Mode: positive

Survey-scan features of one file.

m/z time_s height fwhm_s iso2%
533.495 955 1.7e1 6 -
226.951 955 5.4e1 16 -
782.548 955 5.0e1 10 -
628.582 956 5.1e1 6 -
670.614 956 3.2e1 3 -
413.266 956 3.0e1 6 -
497.485 956 2.0e1 4 -
516.446 956 1.8e1 5 -
515.345 956 1.5e1 4 -
557.462 956 1.3e1 4 -
399.298 956 1.2e1 6 -
522.498 956 6.7e1 6 -
560.509 956 6.1e1 14 -
553.535 956 5.1e1 5 -
441.316 956 4.7e1 7 -
672.631 956 3.7e1 4 -
397.288 956 3.2e1 5 -
110.018 956 2.0e1 10 -
534.493 957 6.8e1 17 -
581.570 957 6.4e1 13 -
635.619 957 5.4e1 31 -
698.656 957 2.8e1 4 -
243.882 957 2.8e1 6 -
103.959 957 2.3e1 8 -
526.520 957 6.1e1 3 -
593.580 957 5.9e1 13 -
512.513 957 5.9e1 4 -
607.592 957 4.4e1 4 -
633.598 957 4.3e1 5 -
690.677 957 3.7e1 9 -
143.069 957 3.6e1 4 -
145.952 957 3.3e1 12 -
643.590 957 3.2e1 11 -
675.650 957 2.6e1 4 -
492.445 957 2.6e1 6 -
575.524 958 3.8e1 6 -
143.066 958 2.4e1 9 -
101.508 958 1.4e1 3 -
129.982 958 1.3e1 11 -
660.634 958 5.7e1 6 -
642.579 958 4.3e1 5 -
480.433 958 4.1e1 8 -
558.498 958 3.2e1 18 -
728.700 958 2.8e1 7 -
499.498 958 1.9e1 11 -
748.736 958 1.2e1 3 -
658.613 959 5.7e1 33 -
537.515 959 4.8e1 7 -
631.598 959 3.6e1 5 -
507.456 959 2.0e1 8 -
611.441 959 1.2e1 4 -
593.568 959 5.8e1 9 -
586.521 959 5.2e1 9 -
676.661 959 4.8e1 11 -
595.594 959 4.6e1 4 -
556.565 959 3.4e1 4 -
541.548 959 3.3e1 11 -
696.635 959 2.9e1 6 -
639.654 959 2.7e1 5 -
685.637 959 2.0e1 6 -
534.496 960 7.1e1 28 -
522.488 960 7.1e1 9 -
630.582 960 5.8e1 5 -
586.529 960 4.0e1 5 -
186.982 960 3.4e1 3 -
265.960 960 3.0e1 5 -
624.625 960 6.1e1 8 -
605.570 960 5.5e1 15 -
591.549 960 5.5e1 8 -
140.995 960 4.6e1 10 -
670.612 960 3.3e1 5 -
702.685 960 3.2e1 5 -
511.501 960 2.7e1 3 -
662.643 961 6.8e1 12 -
621.607 961 5.9e1 15 -
472.467 961 2.3e1 3 -
485.476 961 1.7e1 7 -
617.574 961 4.7e1 18 -
482.465 961 4.3e1 6 -
656.594 961 3.4e1 5 -
456.439 961 1.3e1 4 -
101.504 961 1.3e1 2 -
628.563 962 5.2e1 4 -
756.536 962 3.8e1 7 -
603.553 962 3.6e1 4 -
547.491 962 3.1e1 4 -
626.558 962 3.0e1 7 -
250.174 962 2.3e1 3 -
707.710 962 2.2e1 5 -
339.266 962 1.8e1 5 -
607.590 962 5.2e1 3 -
688.659 962 4.0e1 10 -
383.310 962 3.2e1 5 -
113.015 962 2.7e1 11 -
744.721 962 2.1e1 5 -
710.640 962 2.0e1 5 -
662.651 963 5.9e1 6 -
609.602 963 5.0e1 6 -
579.561 963 5.0e1 6 -
555.560 963 4.9e1 30 -
397.293 963 4.4e1 8 -
700.660 963 4.1e1 13 -
549.514 963 3.4e1 5 -
407.328 963 3.0e1 8 -
679.681 963 2.5e1 8 -
112.516 963 2.4e1 11 -
627.534 963 2.4e1 4 -
712.668 963 1.8e1 4 -
589.532 963 4.3e1 7 -
563.525 963 4.1e1 10 -
659.628 963 3.4e1 5 -
675.662 963 3.1e1 10 -
688.667 963 3.0e1 4 -
102.073 963 1.3e1 4 -
577.541 964 5.5e1 29 -
778.536 964 3.3e1 5 -
525.510 964 3.3e1 4 -
430.910 964 3.2e1 4 -
629.563 964 2.6e1 8 -
504.447 964 2.1e1 3 -
591.564 964 4.9e1 11 -
611.609 964 3.8e1 8 -
584.604 964 2.7e1 3 -
640.556 964 2.2e1 5 -
730.702 964 2.1e1 9 -
341.254 964 1.5e1 3 -
481.441 964 1.0e1 5 -
140.991 965 4.5e1 9 -
561.508 965 3.8e1 10 -
494.456 965 3.5e1 5 -
645.602 965 3.3e1 5 -
512.507 966 5.8e1 8 -
573.487 966 2.5e1 3 -
742.721 966 1.6e1 5 -
543.548 966 1.6e1 7 -
702.869 966 1.3e1 4 -
685.663 966 1.1e1 4 -
644.613 966 4.5e1 6 -
569.583 966 4.2e1 8 -
686.632 966 3.5e1 4 -
113.010 966 2.1e1 12 -
101.007 966 1.2e1 9 -
567.553 967 5.6e1 12 -
546.494 967 5.4e1 23 -
484.479 967 3.2e1 6 -
497.481 967 2.2e1 11 -
663.452 967 1.8e1 4 -
507.468 967 1.7e1 4 -
100.011 967 1.7e1 13 -
937.565 967 1.7e1 4 -
641.586 967 1.6e1 5 -
664.657 967 5.9e1 8 -
607.583 967 5.0e1 10 -
158.960 967 4.4e1 11 -
714.684 967 2.0e1 6 -
783.555 967 2.0e1 4 -
217.105 967 1.3e1 6 -
142.990 967 1.3e1 3 -
624.623 968 6.1e1 5 -
619.584 968 4.3e1 5 -
565.544 968 4.2e1 6 -
482.460 968 3.5e1 4 -
544.493 968 3.4e1 4 -
265.962 968 3.3e1 4 -
721.701 968 2.0e1 2 -
486.503 968 1.7e1 3 -
676.656 968 5.4e1 4 -
595.590 968 5.3e1 10 -
642.577 968 4.7e1 5 -
614.551 968 4.4e1 9 -
686.644 968 3.7e1 10 -
518.460 968 3.1e1 16 -
665.671 968 3.0e1 5 -
720.712 968 2.3e1 6 -
557.570 968 2.0e1 6 -
357.256 968 1.5e1 5 -
650.649 969 6.2e1 13 -
141.979 969 3.9e1 4 -
601.551 969 2.4e1 3 -
470.453 969 2.2e1 6 -
732.703 969 2.1e1 3 -
652.666 969 4.9e1 7 -
532.479 969 3.4e1 5 -
663.648 969 3.4e1 5 -
506.460 969 3.3e1 9 -
492.450 969 3.2e1 7 -
547.486 969 2.2e1 5 -
136.020 969 1.9e1 4 -
500.506 969 1.9e1 4 -
649.635 970 3.2e1 7 -
472.485 970 2.2e1 5 -
703.683 970 2.2e1 4 -
427.304 970 2.0e1 4 -
638.643 970 6.0e1 7 -
581.574 970 5.4e1 11 -
512.506 970 5.1e1 3 -
579.554 970 5.1e1 5 -
605.566 970 4.7e1 7 -
569.571 970 3.9e1 4 -
587.520 970 2.6e1 3 -
667.674 970 2.3e1 4 -
526.515 971 5.3e1 6 -
520.476 971 4.8e1 4 -
525.520 971 4.2e1 5 -
690.672 971 4.0e1 16 -
670.620 971 2.9e1 8 -
504.448 971 2.3e1 9 -
466.432 971 2.2e1 4 -
685.420 971 1.8e1 4 -
313.232 971 1.7e1 5 -
704.685 971 3.1e1 10 -
513.518 971 2.1e1 4 -
585.619 971 1.4e1 5 -
510.491 972 5.3e1 4 -
666.668 972 4.6e1 2 -
338.329 972 4.6e1 4 -
553.542 972 4.4e1 6 -
589.541 972 3.7e1 5 -
542.554 972 3.7e1 6 -
756.541 972 3.4e1 5 -
145.954 972 2.2e1 5 -
573.497 972 2.0e1 5 -
699.658 972 1.7e1 5 -
250.181 972 1.5e1 5 -
605.577 972 4.8e1 5 -
539.527 972 4.2e1 12 -
661.627 972 3.8e1 11 -
651.645 972 3.6e1 7 -
672.641 972 3.5e1 3 -
186.979 972 2.8e1 4 -
521.472 972 2.1e1 7 -
697.629 972 1.1e1 4 -
664.664 973 5.1e1 7 -
565.547 973 4.9e1 3 -
586.519 973 4.1e1 10 -
541.545 973 2.6e1 5 -
533.477 973 2.4e1 5 -
468.443 973 2.1e1 5 -
129.987 973 2.1e1 6 -
710.640 973 2.0e1 6 -
603.553 973 4.3e1 8 -
537.510 973 4.2e1 10 -
362.912 973 2.9e1 7 -
143.067 973 2.5e1 21 -
685.639 973 1.8e1 5 -
754.721 973 1.6e1 5 -
526.526 974 6.4e1 5 -
579.561 974 5.2e1 6 -
660.635 974 5.2e1 3 -
556.553 974 4.2e1 6 -
140.991 974 3.4e1 10 -
566.879 974 2.5e1 5 -
655.601 974 2.0e1 5 -
110.016 974 1.2e1 14 -
662.646 974 7.1e1 25 -
518.470 974 3.0e1 5 -
434.312 974 2.4e1 3 -
689.655 974 2.4e1 4 -
599.610 974 1.6e1 4 -
610.622 975 6.3e1 5 -
593.570 975 5.7e1 3 -
583.586 975 5.0e1 9 -
496.481 975 4.9e1 7 -
633.601 975 4.3e1 6 -
521.485 975 2.4e1 3 -
464.412 975 1.3e1 4 -
105.950 975 1.1e1 4 -
548.509 975 7.0e1 22 -
664.649 975 5.2e1 8 -
631.585 975 3.7e1 8 -
170.092 975 1.7e1 9 -
478.432 975 1.4e1 4 -
560.515 976 5.8e1 7 -
567.557 976 5.1e1 10 -
642.584 976 5.0e1 9 -
628.562 976 4.4e1 3 -
563.523 976 3.9e1 11 -
665.662 976 3.1e1 6 -
700.647 976 2.7e1 3 -
511.506 976 2.2e1 5 -
470.462 976 1.8e1 4 -
770.835 976 1.5e1 6 -
751.514 976 1.4e1 3 -
650.650 976 6.3e1 5 -
158.962 976 5.7e1 13 -
565.539 976 4.9e1 17 -
589.543 976 3.8e1 4 -
672.634 976 3.7e1 10 -
575.514 976 3.3e1 7 -
506.469 976 3.1e1 3 -
509.482 976 3.0e1 8 -
469.931 976 1.7e1 5 -
607.587 977 5.1e1 23 -
430.905 977 4.8e1 12 -
637.635 977 3.6e1 16 -
103.957 977 2.8e1 13 -
695.632 977 1.7e1 5 -
456.464 977 1.3e1 4 -
630.581 977 6.8e1 7 -
644.597 977 6.0e1 9 -
522.488 977 5.6e1 9 -
676.653 977 5.0e1 10 -
692.694 977 4.1e1 6 -
362.916 977 3.5e1 4 -
597.612 977 3.2e1 5 -
559.492 977 1.9e1 12 -
505.451 977 1.4e1 7 -
569.576 978 4.3e1 3 -
600.536 978 3.7e1 5 -
706.705 978 2.4e1 4 -
792.509 978 2.2e1 7 -
485.344 978 1.9e1 6 -
357.252 978 1.5e1 3 -
476.405 978 1.3e1 4 -
623.620 978 4.5e1 4 -
659.601 978 3.2e1 4 -
498.893 978 2.8e1 3 -
625.635 978 2.3e1 4 -
691.684 978 2.1e1 3 -
454.435 978 1.6e1 9 -
730.696 978 1.6e1 6 -
742.680 978 1.6e1 3 -
498.494 979 3.7e1 10 -
537.512 979 3.1e1 3 -
555.552 979 3.1e1 4 -
585.607 979 1.5e1 5 -
141.952 979 1.2e1 7 -
638.635 979 6.3e1 6 -
650.639 979 6.1e1 6 -
652.664 979 4.6e1 6 -
617.571 979 3.5e1 11 -
542.544 979 2.9e1 4 -
513.509 979 2.6e1 7 -
530.460 979 2.2e1 5 -
701.660 979 2.2e1 7 -
105.953 979 1.9e1 5 -
427.295 979 1.6e1 4 -
526.522 980 6.0e1 19 -
678.684 980 4.8e1 5 -
673.637 980 2.8e1 8 -
545.476 980 1.5e1 5 -
607.286 980 6.6e1 4 -
675.656 980 3.0e1 6 -
657.607 980 2.3e1 4 -
313.233 980 2.3e1 5 -
696.621 980 1.9e1 4 -
609.604 981 4.9e1 19 -
512.514 981 4.4e1 7 -
494.465 981 4.1e1 9 -
649.633 981 3.5e1 7 -
651.659 981 3.3e1 6 -
643.585 981 3.1e1 6 -
639.647 981 3.0e1 4 -
556.459 981 2.1e1 4 -
399.289 981 2.1e1 4 -
186.981 981 2.1e1 3 -
676.667 981 4.5e1 10 -
140.996 981 2.2e1 6 -
793.520 981 1.4e1 8 -
605.567 982 5.1e1 2 -
581.573 982 4.8e1 9 -
496.472 982 4.6e1 5 -
551.533 982 4.5e1 6 -
631.591 982 2.9e1 2 -
470.472 982 1.9e1 7 -
326.882 982 1.8e1 4 -
112.517 982 1.1e1 3 -
635.615 982 4.8e1 10 -
666.665 982 4.3e1 8 -
647.621 982 3.9e1 8 -
484.475 982 2.5e1 5 -
685.421 982 1.6e1 7 -
464.400 982 1.4e1 6 -
674.641 983 5.9e1 5 -
560.503 983 5.5e1 18 -
619.596 983 5.0e1 12 -
498.494 983 4.4e1 14 -
532.468 983 4.1e1 3 -
514.521 983 3.1e1 6 -
525.507 983 3.1e1 15 -
541.545 983 2.4e1 4 -
744.740 983 1.8e1 4 -
401.925 983 1.6e1 6 -
522.499 983 6.8e1 9 -
586.520 983 3.4e1 10 -
680.694 983 2.7e1 5 -
508.474 984 4.4e1 5 -
707.703 984 1.5e1 7 -
456.444 984 1.3e1 4 -
591.547 984 4.2e1 6 -
670.616 984 3.3e1 9 -
549.498 984 3.1e1 3 -
575.527 984 3.0e1 6 -
498.886 984 2.9e1 4 -
527.528 984 2.0e1 3 -
469.916 984 1.7e1 6 -
663.657 985 3.6e1 4 -
506.465 985 3.0e1 5 -
544.471 985 2.6e1 5 -
720.709 985 1.9e1 7 -
